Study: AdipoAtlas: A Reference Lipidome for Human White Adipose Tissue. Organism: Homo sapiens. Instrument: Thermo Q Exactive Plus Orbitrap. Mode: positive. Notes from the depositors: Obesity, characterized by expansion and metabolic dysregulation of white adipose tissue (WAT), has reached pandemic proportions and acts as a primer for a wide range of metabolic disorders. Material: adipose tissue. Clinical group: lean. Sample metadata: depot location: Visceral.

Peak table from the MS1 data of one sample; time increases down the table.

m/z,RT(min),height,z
196.156,12.16,7.7e5,-
235.167,12.16,6.8e5,-
214.109,12.16,6.8e5,-
166.117,12.16,6.7e5,-
272.162,12.16,6.7e5,-
166.134,12.16,6.5e5,-
258.147,12.16,6.0e5,-
207.124,12.16,5.7e5,-
207.136,12.16,5.7e5,-
232.156,12.16,5.4e5,-
260.162,12.16,5.3e5,-
233.115,12.16,5.3e5,-
235.130,12.16,5.2e5,-
249.146,12.16,5.1e5,-
162.090,12.16,4.9e5,-
222.172,12.16,4.8e5,-
217.120,12.19,3.0e6,-
183.124,12.19,1.4e6,-
168.113,12.19,1.2e6,-
245.151,12.19,1.1e6,-
194.104,12.19,1.0e6,-
220.120,12.19,8.7e5,-
171.124,12.19,8.2e5,-
223.119,12.19,7.0e5,-
209.104,12.19,6.7e5,-
234.135,12.19,5.9e5,-
256.131,12.19,5.9e5,-
182.140,12.19,5.1e5,-
181.029,12.20,3.1e6,-
157.975,12.20,1.9e6,-
186.996,12.20,1.6e6,-
199.999,12.20,1.3e6,-
164.921,12.20,1.2e6,-
165.051,12.20,1.2e6,-
202.975,12.20,8.5e5,-
159.970,12.20,7.6e5,-
247.167,12.20,7.4e5,-
268.999,12.20,6.9e5,-
180.895,12.20,6.7e5,-
152.093,12.20,6.6e5,-
158.013,12.20,6.5e5,-
183.062,12.20,5.7e5,-
158.973,12.20,5.4e5,-
235.913,12.20,5.0e5,-
233.915,12.20,5.0e5,-
235.130,12.20,5.0e5,-
205.145,12.20,5.0e5,-
218.949,12.20,4.9e5,-
266.025,12.22,5.7e5,-
157.975,12.23,1.6e6,-
214.095,12.26,8.4e5,-
179.093,12.26,3.2e6,-
158.093,12.26,2.5e6,-
206.104,12.26,1.5e6,-
183.088,12.26,1.4e6,1
184.108,12.26,1.1e6,-
185.104,12.26,9.6e5,-
203.104,12.26,8.2e5,-
270.146,12.26,7.6e5,-
230.140,12.26,7.5e5,-
203.129,12.26,7.5e5,-
247.130,12.26,7.3e5,-
257.151,12.26,6.6e5,-
180.088,12.26,6.5e5,-
236.151,12.26,5.4e5,-
209.140,12.26,5.2e5,-
282.146,12.26,4.8e5,-
214.084,12.28,7.0e5,-
222.099,12.29,4.9e5,-
164.101,12.30,1.1e6,-
214.085,12.32,6.3e5,-
160.075,12.32,4.8e5,-
200.997,12.35,2.0e6,-
157.975,12.35,1.8e6,-
181.029,12.35,1.6e6,-
199.999,12.35,1.0e6,-
165.051,12.35,7.4e5,-
231.117,12.35,7.3e5,-
158.013,12.35,6.8e5,-
159.970,12.35,5.5e5,-
158.973,12.35,4.9e5,-
159.067,12.38,8.9e5,-
160.075,12.38,8.2e5,-
158.072,12.38,7.0e5,-
200.997,12.40,1.5e6,-
181.029,12.40,1.2e6,-
199.999,12.40,9.3e5,-
157.975,12.40,7.8e5,-
203.104,12.40,6.6e5,-
207.124,12.40,6.5e5,-
171.124,12.40,5.6e5,-
175.098,12.41,3.1e6,-
217.120,12.41,2.6e6,-
204.125,12.41,2.6e6,-
169.109,12.41,2.4e6,-
202.109,12.41,2.4e6,-
206.140,12.41,2.1e6,-
231.136,12.41,1.6e6,-
166.098,12.41,1.4e6,-
208.120,12.41,1.2e6,-
